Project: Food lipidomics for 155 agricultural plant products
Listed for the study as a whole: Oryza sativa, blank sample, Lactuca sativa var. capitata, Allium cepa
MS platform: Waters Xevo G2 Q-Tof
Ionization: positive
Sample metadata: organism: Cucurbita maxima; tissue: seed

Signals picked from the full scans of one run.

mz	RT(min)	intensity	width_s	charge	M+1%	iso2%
207.162	11.38	5.6e2	5	-	-	-
792.723	11.38	3.4e2	7	-	-	-
834.730	11.38	3.1e2	6	-	-	-
989.419	11.38	2.3e2	8	-	-	-
950.899	11.40	2.0e3	8	1	78	-
1028.959	11.40	1.7e3	6	-	-	-
810.751	11.40	9.8e2	25	-	-	-
1021.871	11.40	8.0e2	5	-	-	-
1131.036	11.40	6.6e2	5	-	-	-
1004.958	11.40	6.5e2	10	-	-	-
241.701	11.40	5.6e2	13	-	-	-
518.298	11.40	4.8e2	11	-	-	-
309.225	11.40	4.6e2	10	-	-	-
825.776	11.40	4.0e2	8	-	-	-
1035.864	11.41	1.5e3	8	-	-	-
1021.920	11.41	8.5e2	7	-	-	-
901.792	11.41	7.4e2	8	-	-	-
371.315	11.41	7.0e2	5	-	-	-
1042.972	11.41	5.9e2	8	-	-	-
691.508	11.41	5.3e2	8	-	-	-
101.057	11.41	4.6e2	5	-	-	-
135.101	11.41	3.6e2	13	-	-	-
936.885	11.41	2.8e2	9	-	-	-
1036.846	11.43	1.0e3	8	-	-	-
896.781	11.43	1.0e3	5	1	50	-
267.142	11.43	8.8e2	7	-	-	-
848.743	11.43	8.3e2	10	-	-	-
808.735	11.43	7.9e2	7	-	-	-
241.708	11.43	7.9e2	6	-	-	-
768.689	11.43	5.6e2	5	-	-	-
251.167	11.43	5.4e2	4	-	-	-
766.674	11.43	5.2e2	5	-	-	-
400.349	11.43	4.0e2	5	-	-	-
714.488	11.43	3.9e2	11	-	-	-
275.258	11.43	3.6e2	6	-	-	-
794.690	11.43	2.6e2	5	-	-	-
695.448	11.45	8.0e2	7	-	-	-
824.774	11.45	7.2e2	8	-	-	-
878.818	11.45	5.9e2	7	-	-	-
156.137	11.45	2.9e2	4	-	-	-
449.335	11.46	6.1e2	6	-	-	-
477.371	11.46	5.2e2	7	-	-	-
179.131	11.46	5.0e2	4	-	-	-
809.725	11.46	4.1e2	5	-	-	-
982.872	11.46	3.4e2	4	-	-	-
164.957	11.46	6.6e2	4	-	-	-
692.520	11.46	4.4e2	5	-	-	-
163.134	11.46	4.4e2	6	-	-	-
890.831	11.46	4.2e2	3	-	-	-
862.839	11.46	2.8e2	3	-	-	-
695.486	11.46	2.5e2	7	-	-	-
792.705	11.46	2.4e2	8	-	-	-
420.318	11.47	1.6e3	8	-	-	-
848.758	11.47	1.0e3	4	-	-	-
850.782	11.47	8.7e2	6	1	86	-
716.523	11.47	6.4e2	7	-	-	-
177.055	11.47	4.1e2	6	-	-	-
754.697	11.47	3.3e2	5	-	-	-
477.361	11.47	3.3e2	6	-	-	-
902.822	11.48	1.2e3	4	-	-	-
796.729	11.48	1.1e3	2	-	-	-
139.043	11.48	8.4e2	7	-	-	-
714.498	11.48	7.7e2	7	-	-	-
952.906	11.48	3.2e2	2	-	-	-
861.749	11.48	2.5e2	3	-	-	-
877.796	11.49	1.2e3	3	-	-	-
981.864	11.49	9.3e2	2	-	-	-
990.959	11.49	5.0e2	4	-	-	-
444.414	11.49	4.6e2	4	-	-	-
852.793	11.49	4.6e2	6	-	-	-
795.733	11.49	4.2e2	4	-	-	-
149.023	11.50	2.0e3	18	-	-	-
427.376	11.50	1.8e3	16	-	-	-
899.807	11.50	4.4e2	2	-	-	-
979.932	11.50	3.9e2	4	-	-	-
839.788	11.50	3.9e2	2	-	-	-
119.087	11.50	3.5e2	2	-	-	-
862.765	11.50	3.2e2	9	-	-	-
327.076	11.50	3.1e2	4	-	-	-
346.277	11.50	3.0e2	4	-	-	-
891.816	11.50	2.9e2	3	-	-	-
1023.867	11.50	2.7e2	2	-	-	-
157.089	11.50	2.6e2	6	-	-	-
228.196	11.51	2.1e3	19	-	-	-
226.179	11.51	9.7e2	3	-	-	-
834.741	11.51	7.2e2	3	-	-	-
519.283	11.51	6.5e2	2	-	-	-
1020.890	11.51	5.7e2	4	-	-	-
809.750	11.51	5.4e2	5	-	-	-
485.430	11.51	4.8e2	5	-	-	-
1045.901	11.51	4.2e2	2	-	-	-
251.187	11.51	1.4e3	15	-	-	-
836.759	11.51	1.2e3	3	-	-	-
904.811	11.51	9.8e2	5	-	-	-
782.733	11.51	8.0e2	2	1	53	-
717.438	11.51	6.1e2	2	-	-	-
825.757	11.51	3.5e2	2	-	-	-
906.831	11.51	3.3e2	2	-	-	-
520.293	11.51	3.2e2	2	-	-	-
848.764	11.51	9.5e2	4	-	-	-
117.094	11.51	8.4e2	3	-	-	-
450.347	11.51	7.2e2	2	-	-	-
768.694	11.51	6.5e2	2	-	-	-
821.746	11.51	5.9e2	12	-	-	-
797.738	11.51	5.9e2	3	-	-	-
825.770	11.51	4.4e2	4	-	-	-
101.062	11.51	4.1e2	2	-	-	-
792.684	11.51	3.0e2	3	-	-	-
312.366	11.51	2.4e2	2	-	-	-
190.956	11.52	1.9e3	19	-	-	-
822.750	11.52	1.8e3	7	-	-	-
399.346	11.52	1.3e3	10	-	-	-
384.349	11.52	9.1e2	2	-	-	-
903.806	11.52	8.7e2	2	-	-	-
964.926	11.52	5.6e2	8	-	-	-
838.792	11.52	4.8e2	5	-	-	-
171.135	11.52	4.7e2	3	-	-	-
205.085	11.52	3.1e2	5	-	-	-
279.160	11.52	1.2e3	3	-	-	-
1043.963	11.52	1.1e3	1	-	-	-
810.746	11.52	1.1e3	2	-	-	-
978.937	11.52	9.5e2	3	-	-	-
518.303	11.52	8.9e2	2	-	-	-
781.726	11.52	8.1e2	3	-	-	-
1066.973	11.52	6.8e2	2	-	-	-
371.317	11.52	6.5e2	4	-	-	-
950.929	11.52	5.2e2	1	-	-	-
982.888	11.52	5.1e2	4	-	-	-
903.822	11.52	4.9e2	2	-	-	-
309.234	11.52	4.0e2	2	-	-	-
850.816	11.52	3.6e2	4	-	-	-
241.202	11.53	2.0e3	8	-	-	-
824.793	11.53	1.1e3	1	-	-	-
444.409	11.53	9.4e2	2	-	-	-
338.337	11.53	9.1e2	3	-	-	-
107.070	11.53	3.6e2	2	-	-	-
876.804	11.53	1.6e3	15	-	-	-
851.769	11.53	9.1e2	3	-	-	-
226.183	11.53	6.1e2	3	-	-	-
897.763	11.53	5.4e2	2	-	-	-
1055.992	11.53	4.7e2	3	-	-	-
1017.922	11.53	3.9e2	2	-	-	-
961.898	11.53	3.6e2	6	-	-	-
989.905	11.53	2.4e2	3	-	-	-
103.112	11.54	1.5e3	15	-	-	-
449.329	11.54	1.3e3	2	-	-	-
688.486	11.54	1.2e3	3	-	-	-
1044.967	11.54	5.6e2	2	-	-	-
991.932	11.54	5.5e2	3	-	-	-
848.801	11.54	5.4e2	2	-	-	-
693.436	11.54	5.1e2	1	-	-	-
167.035	11.54	4.5e2	20	-	-	-
229.197	11.54	4.0e2	3	-	-	-
235.183	11.54	3.3e2	2	-	-	-
193.141	11.54	7.6e2	6	-	-	-
235.177	11.54	7.2e2	4	-	-	-
878.819	11.54	5.4e2	6	-	-	-
807.728	11.54	2.8e2	2	-	-	-
789.642	11.54	2.4e2	2	-	-	-
134.121	11.54	2.3e2	2	-	-	-
231.160	11.54	2.1e2	2	-	-	-
420.319	11.55	1.6e3	5	-	-	-
904.830	11.55	1.2e3	9	-	-	-
338.343	11.55	1.0e3	4	-	-	-
428.383	11.55	7.4e2	3	-	-	-
413.262	11.55	6.4e2	2	-	-	-
195.124	11.55	5.4e2	6	-	-	-
167.036	11.55	5.2e2	7	-	-	-
811.754	11.55	3.6e2	6	-	-	-
327.011	11.55	2.6e2	2	-	-	-
932.862	11.55	2.1e2	2	-	-	-
1042.955	11.55	2.0e3	3	-	-	-
190.960	11.55	1.5e3	3	-	-	-
241.703	11.55	5.7e2	8	-	-	-
951.899	11.55	4.4e2	2	-	-	-
838.805	11.55	2.8e2	2	-	-	-
340.393	11.55	2.7e2	3	-	-	-
900.798	11.55	2.2e3	5	-	-	-
171.149	11.55	1.3e3	18	-	-	-
279.156	11.55	1.3e3	4	-	-	-
796.735	11.55	1.1e3	5	-	-	-
519.292	11.55	1.1e3	7	-	-	-
877.793	11.55	9.9e2	1	-	-	-
899.786	11.55	9.0e2	3	-	-	-
177.055	11.55	4.4e2	2	-	-	-
934.871	11.55	3.7e2	3	-	-	-
836.758	11.56	7.5e2	3	-	-	-
689.510	11.56	6.8e2	2	-	-	-
820.733	11.56	6.1e2	5	-	-	-
754.687	11.56	5.5e2	2	-	-	-
852.791	11.56	5.0e2	3	-	-	-
851.780	11.56	4.7e2	6	-	-	-
714.481	11.56	4.0e2	2	-	-	-
853.773	11.56	2.4e2	2	-	-	-
1043.968	11.56	1.6e3	7	-	-	-
848.753	11.56	1.1e3	7	-	-	-
691.510	11.56	8.2e2	7	1	65	-
1081.987	11.56	7.9e2	5	-	-	-
988.939	11.56	7.1e2	2	-	-	-
908.861	11.56	5.1e2	2	-	-	-
